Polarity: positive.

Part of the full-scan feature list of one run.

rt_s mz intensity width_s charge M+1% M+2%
192 837.797 3.4e3 2 - - -
192 837.996 3.7e3 2 - - -
192 672.341 3.3e3 3 2 78 -
192 834.450 3.6e3 3 2 84 -
193 458.207 4.6e3 2 1 20 -
193 712.063 3.3e3 2 - - -
193 534.551 6.7e3 3 2 32 -
193 534.298 5.7e3 2 2 78 -
194 618.681 4.2e3 2 3 90 -
194 231.907 5.0e3 22 - - -
194 553.674 3.3e3 2 - - -
194 689.902 6.8e3 2 2 78 -
195 239.966 8.3e3 8 - - -
195 717.859 5.3e3 2 2 76 -
195 394.200 4.7e3 3 - - -
195 394.195 4.4e3 2 - - -
196 622.347 1.1e4 2 2 64 -
196 633.336 4.6e3 2 2 56 -
196 641.327 4.1e3 3 2 65 -
196 427.885 3.9e3 2 3 67 -
196 282.907 3.5e3 9 - - -
196 259.203 1.2e4 2 1 16 -
196 203.063 6.9e3 4 - - -
196 682.339 5.2e3 3 2 66 -
197 553.781 7.8e3 3 - - -
197 644.358 6.9e3 2 1 30 -
197 553.530 6.0e3 3 2 83 -
197 516.303 4.8e3 2 - - -
197 737.702 4.2e3 3 3 108 -
198 736.447 2.3e4 3 1 31 -
198 578.355 4.2e3 3 - - -
198 315.078 3.7e3 2 - - -
198 406.653 5.6e3 2 2 36 -
198 231.907 4.9e3 2 - - -
198 649.323 3.2e3 2 1 60 -
199 239.969 8.2e3 7 - - -
199 634.990 3.8e3 2 3 108 -
199 732.586 3.5e3 2 2 63 -
199 869.612 5.8e3 2 - - -
199 369.146 3.9e3 2 - - -
199 649.663 3.8e3 4 - - -
200 185.114 1.1e4 2 - - -
200 869.816 7.9e3 2 - - -
200 870.014 6.4e3 2 - - -
200 725.014 6.1e3 3 3 74 -
200 724.844 5.6e3 2 3 113 -
200 870.214 4.5e3 3 - - -
200 651.206 4.4e3 4 - - -
200 724.851 5.3e3 3 3 117 -
200 703.723 6.8e3 4 - - -
200 767.420 6.6e3 4 - - -
200 705.559 5.5e3 4 - - -
200 766.704 4.0e3 4 - - -
200 614.834 3.9e3 2 2 88 -
200 939.628 3.5e3 4 - - -
201 705.223 1.6e4 4 - - -
201 705.386 1.0e4 3 - - -
201 651.058 7.9e3 3 - - -
201 703.551 7.5e3 5 - - -
201 844.162 4.9e3 2 - - -
201 703.887 3.4e3 5 - - -
201 858.411 1.9e4 2 - - -
201 858.609 1.9e4 2 - - -
201 715.509 1.8e4 2 - - -
201 858.208 1.7e4 2 1 23 -
201 715.344 1.3e4 2 3 105 -
201 858.808 1.2e4 2 - - -
201 576.373 1.2e4 3 1 26 -
201 715.847 9.5e3 2 - - -
201 859.010 6.9e3 2 - - -
201 858.006 6.9e3 2 - - -
201 769.613 6.2e3 2 - - -
201 715.176 5.6e3 2 1 57 -
201 865.999 4.8e3 2 - - -
201 866.200 3.9e3 2 - - -
201 721.832 3.4e3 2 3 66 -
201 766.855 3.3e3 7 - - -
201 732.452 1.8e4 2 1 35 17
201 556.346 8.6e3 2 1 27 -
201 703.561 7.9e3 5 - - -
201 767.604 6.1e3 5 - - -
201 865.797 4.2e3 2 - - -
201 840.192 3.8e3 2 - - -
201 767.786 3.5e3 3 - - -
201 788.421 3.5e3 3 1 42 -
201 712.152 3.2e3 4 - - -
201 832.800 2.1e4 2 1 7 -
201 769.243 1.8e4 5 - - -
201 240.150 1.5e4 2 - - -
201 694.167 1.4e4 2 - - -
201 574.358 1.3e4 3 1 29 -
201 769.425 1.2e4 4 - - -
201 833.198 1.2e4 3 - - -
201 832.398 8.5e3 3 1 80 -
201 257.975 5.9e3 3 - - -
201 840.390 5.7e3 2 - - -
201 693.835 4.6e3 3 1 60 -
201 844.262 4.6e3 4 - - -
201 846.570 3.3e3 3 - - -
202 833.000 1.7e4 2 - - -
202 832.598 1.7e4 3 1 22 -
202 846.069 1.5e4 4 - - -
202 693.998 1.1e4 3 3 116 -
202 694.501 7.5e3 3 - - -
202 940.295 6.5e3 6 - - -
202 846.467 5.6e3 3 - - -
202 840.587 4.7e3 2 - - -
202 940.406 3.7e3 5 - - -
202 937.730 3.1e3 5 - - -
202 700.493 3.1e3 2 3 64 -
202 940.071 1.2e4 5 - - -
202 939.961 1.1e4 3 - - -
202 939.849 9.3e3 6 - - -
202 846.368 6.9e3 4 - - -
202 943.885 5.5e3 2 2 68 -
202 641.248 1.1e4 2 3 95 -
202 594.548 5.2e3 3 - - -
202 628.596 4.2e3 2 3 85 -
202 594.296 4.0e3 2 2 86 -
202 481.188 3.8e3 2 2 71 -
202 481.440 3.6e3 2 2 32 -
202 961.369 3.6e3 2 2 106 -
202 257.135 3.3e3 4 - - -
203 940.182 9.8e3 6 - - -
203 231.907 4.9e3 7 - - -
203 736.400 3.5e3 2 2 47 -
203 969.217 3.3e3 2 - - -
204 726.914 1.2e4 2 - - -
204 726.663 6.8e3 2 2 127 -
204 998.812 5.5e3 5 - - -
204 727.413 4.7e3 2 - - -
204 968.879 3.8e3 3 - - -
205 655.342 5.3e3 2 - - -
205 583.087 4.4e3 3 - - -
205 583.286 4.1e3 3 - - -
206 203.063 9.3e3 3 - - -
206 758.430 1.3e4 2 - - -
206 718.437 6.2e3 2 - - -
206 812.771 3.2e3 2 - - -
206 805.389 1.7e4 2 - - -
206 805.189 1.5e4 2 1 16 -
206 805.588 1.5e4 2 1 5 -
206 805.787 1.0e4 2 - - -
206 804.984 8.1e3 2 1 76 -
206 812.978 3.5e3 3 - - -
206 813.174 3.2e3 2 - - -
207 804.992 6.5e3 2 - - -
207 757.451 3.7e3 2 - - -
208 615.699 1.3e4 3 1 6 -
208 615.901 1.3e4 3 - - -
208 769.373 8.5e3 2 2 66 -
208 616.103 8.4e3 2 - - -
208 769.624 8.2e3 3 - - -
208 615.498 7.5e3 3 1 32 -
208 513.420 3.5e3 3 - - -
208 769.122 4.6e3 3 - - -
208 616.302 4.4e3 2 - - -
208 513.252 3.9e3 3 3 53 -
208 282.903 3.3e3 2 - - -
208 592.369 1.2e4 2 1 27 -
208 724.688 5.1e3 2 3 89 -
208 869.821 4.7e3 3 - - -
209 772.443 2.5e4 3 1 32 -
209 311.175 2.0e4 2 1 18 -
209 574.358 1.7e4 3 1 27 7
209 724.852 5.3e3 3 3 72 -
209 869.622 4.8e3 2 - - -
209 869.422 3.9e3 2 1 32 -
209 870.020 3.3e3 2 - - -
209 732.450 2.0e4 3 1 30 -
209 304.248 9.8e3 2 1 17 -
209 844.410 3.2e3 2 - - -
209 844.011 5.6e3 2 - - -
209 844.212 4.5e3 2 - - -
209 843.809 4.1e3 2 1 37 -
209 703.344 4.0e3 2 3 90 -
209 703.512 3.7e3 1 3 81 -
209 229.142 3.1e3 3 - - -
210 257.979 6.2e3 8 - - -
210 734.438 6.8e3 2 1 27 -
210 878.346 4.8e3 2 2 69 -
210 272.933 9.1e3 72 - - -
210 239.969 8.6e3 4 - - -
210 331.209 8.3e3 3 - - -
210 756.415 5.1e3 2 - - -
211 316.055 1.3e4 1 - - -
211 101.951 5.8e3 1 - - -
211 280.098 5.6e3 2 - - -
211 100.113 5.0e3 2 - - -
211 770.429 1.7e4 2 1 34 -
211 572.339 1.7e4 2 1 25 -
211 590.352 1.6e4 2 1 28 -
211 185.022 6.6e3 31 - - -
211 98.985 4.1e3 3 - - -
211 282.907 3.9e3 10 - - -
211 718.437 3.6e3 3 - - -
211 730.434 3.2e3 2 - - -
212 255.945 1.8e4 104 - - -
212 763.433 6.5e3 2 2 82 -
213 193.131 5.4e3 2 - - -
